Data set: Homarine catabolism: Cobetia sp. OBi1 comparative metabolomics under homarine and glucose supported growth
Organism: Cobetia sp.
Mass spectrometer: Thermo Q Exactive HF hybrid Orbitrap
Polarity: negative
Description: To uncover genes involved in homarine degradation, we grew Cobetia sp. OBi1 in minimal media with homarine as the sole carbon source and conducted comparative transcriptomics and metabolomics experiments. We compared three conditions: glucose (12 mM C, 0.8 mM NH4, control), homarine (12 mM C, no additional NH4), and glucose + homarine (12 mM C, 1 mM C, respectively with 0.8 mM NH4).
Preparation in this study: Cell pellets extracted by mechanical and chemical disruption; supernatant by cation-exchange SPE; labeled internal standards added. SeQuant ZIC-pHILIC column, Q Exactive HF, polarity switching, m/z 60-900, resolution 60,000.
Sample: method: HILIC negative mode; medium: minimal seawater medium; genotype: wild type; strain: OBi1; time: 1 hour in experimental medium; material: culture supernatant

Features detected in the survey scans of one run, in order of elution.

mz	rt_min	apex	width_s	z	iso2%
161.083	11.31	1.4e5	11	-	-
164.082	11.31	1.4e5	21	-	-
158.046	11.31	1.3e5	7	-	-
135.030	11.31	1.3e5	5	-	-
138.030	11.31	1.3e5	8	-	-
96.008	11.31	1.3e5	27	-	-
183.067	11.31	1.2e5	6	-	-
139.050	11.31	1.1e5	8	-	-
201.078	11.31	1.1e5	13	-	-
150.030	11.31	1.1e5	34	-	-
123.019	11.31	1.1e5	10	-	-
129.030	11.31	7.7e4	6	-	-
93.017	11.31	6.8e4	15	-	-
292.892	11.34	5.4e5	157	-	-
136.936	11.34	1.1e5	17	-	-
61.017	11.34	1.0e5	24	-	-
146.024	11.34	1.0e5	22	-	-
294.889	11.34	8.8e4	34	-	-
205.504	11.36	2.2e5	20	-	-
159.030	11.36	8.2e4	18	-	-
156.943	11.37	2.3e5	149	-	-
297.154	11.37	7.7e4	25	-	-
413.054	11.37	6.5e4	9	-	-
61.027	11.39	8.4e4	16	-	-
293.892	11.40	1.2e5	42	-	-
88.039	11.42	1.0e5	26	-	-
234.922	11.43	1.8e5	42	-	-
216.993	11.43	1.5e5	17	-	-
358.881	11.43	1.0e5	34	-	-
414.876	11.43	1.0e5	10	-	-
72.992	11.43	7.7e4	28	-	-
202.018	11.45	4.2e5	24	-	-
339.200	11.45	1.0e5	44	-	-
243.100	11.45	6.9e4	12	-	-
293.176	11.47	8.9e4	52	-	-
124.040	11.47	8.5e4	22	-	-
117.091	11.47	7.6e4	6	-	-
129.055	11.47	6.5e4	9	-	-
184.063	11.48	1.9e5	24	-	-
406.903	11.48	1.1e5	28	-	-
174.078	11.48	1.0e5	9	-	-
120.019	11.48	7.7e4	19	-	-
115.014	11.48	7.0e4	8	-	-
158.016	11.50	8.4e4	17	-	-
200.997	11.50	7.2e4	13	-	-
312.900	11.51	1.3e5	41	-	-
354.867	11.51	5.9e4	8	-	-
233.924	11.53	2.5e5	55	-	-
171.139	11.53	1.2e5	8	-	-
210.932	11.53	6.8e4	8	-	-
200.986	11.55	1.9e5	18	-	-
65.997	11.56	2.9e5	7	-	-
190.073	11.56	2.4e5	16	-	-
69.008	11.56	1.7e5	11	-	-
96.008	11.56	1.5e5	6	-	-
216.089	11.56	1.5e5	14	-	-
146.035	11.56	1.5e5	16	-	-
164.046	11.56	1.5e5	15	-	-
133.059	11.56	1.4e5	29	-	-
210.078	11.56	1.4e5	8	-	-
234.933	11.56	1.3e5	47	-	-
123.019	11.56	1.2e5	9	-	-
164.082	11.56	1.1e5	8	-	-
127.050	11.56	1.0e5	29	-	-
174.067	11.56	9.9e4	9	-	-
196.063	11.56	9.9e4	11	-	-
139.050	11.56	9.7e4	16	-	-
95.060	11.56	5.9e4	8	-	-
311.902	11.58	2.1e5	39	-	-
122.035	11.59	4.6e5	11	-	-
107.024	11.59	3.5e5	6	-	-
172.062	11.59	2.1e5	14	-	-
165.078	11.59	1.2e5	24	-	-
134.972	11.59	1.0e5	51	-	-
204.089	11.59	8.0e4	9	-	-
198.954	11.59	6.7e4	6	-	-
112.039	11.59	6.0e4	6	-	-
341.110	11.61	1.9e5	30	-	-
227.154	11.64	1.3e5	75	-	-
294.889	11.64	7.2e4	11	-	-
102.019	11.64	6.1e4	11	-	-
94.029	11.65	1.1e5	24	-	-
159.067	11.67	5.4e5	4	-	-
157.051	11.67	5.3e5	4	-	-
133.051	11.67	5.2e5	4	-	-
123.055	11.67	5.0e5	4	-	-
186.078	11.67	4.4e5	4	-	-
175.062	11.67	4.3e5	4	-	-
66.009	11.67	4.3e5	4	-	-
124.051	11.67	4.1e5	5	-	-
110.035	11.67	4.1e5	4	-	-
147.067	11.67	4.0e5	4	-	-
138.066	11.67	3.9e5	4	-	-
111.055	11.67	3.8e5	5	-	-
189.078	11.67	3.1e5	4	-	-
177.078	11.67	2.9e5	5	-	-
108.019	11.67	2.9e5	4	-	-
65.997	11.67	2.9e5	5	-	-
144.056	11.67	2.9e5	5	-	-
149.046	11.67	2.8e5	9	-	-
146.072	11.67	2.8e5	16	-	-
198.078	11.67	2.7e5	4	-	-
187.062	11.67	2.3e5	4	-	-
173.047	11.67	2.2e5	4	-	-
202.073	11.67	2.2e5	6	-	-
134.072	11.67	2.2e5	14	-	-
225.089	11.67	2.1e5	15	-	-
160.051	11.67	2.0e5	3	-	-
116.024	11.67	1.9e5	3	-	-
133.040	11.67	1.6e5	21	-	-
119.024	11.67	1.6e5	9	-	-
150.030	11.67	1.4e5	15	-	-
135.056	11.67	1.4e5	17	-	-
183.067	11.67	1.2e5	17	-	-
191.057	11.67	1.2e5	8	-	-
215.083	11.67	8.7e4	14	-	-
179.057	11.67	8.2e4	9	-	-
178.062	11.67	8.2e4	6	-	-
61.027	11.67	6.3e4	12	-	-
370.869	11.72	1.5e5	37	-	-
136.936	11.72	9.5e4	8	-	-
200.997	11.72	7.2e4	9	-	-
114.934	11.73	6.5e4	7	-	-
228.981	11.75	2.7e5	16	-	-
293.176	11.75	8.8e4	7	-	-
276.932	11.75	7.4e4	5	-	-
227.058	11.77	9.8e4	52	-	-
109.941	11.77	8.4e4	8	-	-
161.045	11.80	3.7e5	4	-	-
116.024	11.80	8.3e4	12	-	-
129.018	11.80	7.5e4	11	-	-
93.017	11.80	7.3e4	9	-	-
69.008	11.80	6.3e4	7	-	-
129.055	11.81	5.9e4	15	-	-
199.018	11.83	1.5e5	14	-	-
135.056	11.83	8.0e4	6	-	-
188.939	11.83	7.9e4	9	-	-
129.030	11.83	7.7e4	25	-	-
192.998	11.84	1.3e5	16	-	-
61.027	11.84	9.6e4	43	-	-
297.154	11.84	7.4e4	11	-	-
147.029	11.86	4.0e5	13	-	-
173.011	11.86	1.2e5	18	-	-
167.997	11.86	7.7e4	15	-	-
130.040	11.88	4.4e5	5	-	-
131.035	11.88	4.3e5	8	-	-
77.053	11.88	4.3e5	14	-	-
157.051	11.88	3.8e5	5	-	-
148.051	11.88	3.6e5	16	-	-
175.062	11.88	2.5e5	5	-	-
162.067	11.88	2.2e5	7	-	-
93.008	11.88	1.4e5	11	-	-
201.078	11.88	1.3e5	6	-	-
119.024	11.88	1.2e5	20	-	-
133.040	11.88	9.4e4	7	-	-
152.046	11.88	6.9e4	9	-	-
96.008	11.88	6.7e4	10	-	-
120.037	11.89	1.5e5	10	-	-
133.059	11.89	1.1e5	8	-	-
166.062	11.89	7.5e4	11	-	-
215.082	11.89	6.1e4	8	-	-
117.018	11.91	3.0e5	17	-	-
170.009	11.91	2.1e5	15	-	-
102.027	11.91	9.4e4	14	-	-
172.007	11.94	7.5e4	4	-	-
63.961	11.94	6.8e4	7	-	-
272.884	11.96	1.3e5	120	-	-
102.055	11.96	1.0e5	27	-	-
204.913	11.96	8.2e4	8	-	-
156.056	11.96	7.4e4	10	-	-
191.093	11.96	6.7e4	11	-	-
473.283	11.97	6.8e4	17	-	-
123.942	11.97	6.1e4	38	-	-
336.899	11.99	1.9e5	63	-	-
145.013	11.99	9.4e4	13	-	-
414.877	11.99	6.8e4	26	-	-
294.889	11.99	6.7e4	10	-	-
138.977	12.04	1.2e5	23	-	-
157.011	12.05	1.2e5	50	-	-
406.903	12.07	8.5e4	34	-	-
339.200	12.07	7.9e4	11	-	-
72.992	12.07	7.9e4	7	-	-
92.050	12.10	3.2e5	178	-	-
112.039	12.10	6.6e4	10	-	-
118.040	12.11	3.3e5	6	-	-
159.067	12.11	3.0e5	6	-	-
194.997	12.11	1.0e5	19	-	-
293.892	12.11	6.7e4	11	-	-
124.007	12.11	6.3e4	9	-	-
127.050	12.11	6.2e4	16	-	-
183.067	12.11	5.9e4	5	-	-
200.997	12.13	7.9e4	7	-	-
222.915	12.14	8.2e4	11	-	-
320.896	12.14	7.9e4	15	-	-
298.914	12.16	1.2e5	18	-	-
158.016	12.16	8.7e4	6	-	-
228.932	12.16	7.5e4	36	-	-
227.202	12.16	6.0e4	6	-	-
172.007	12.19	1.2e5	12	-	-
234.932	12.19	1.1e5	10	-	-
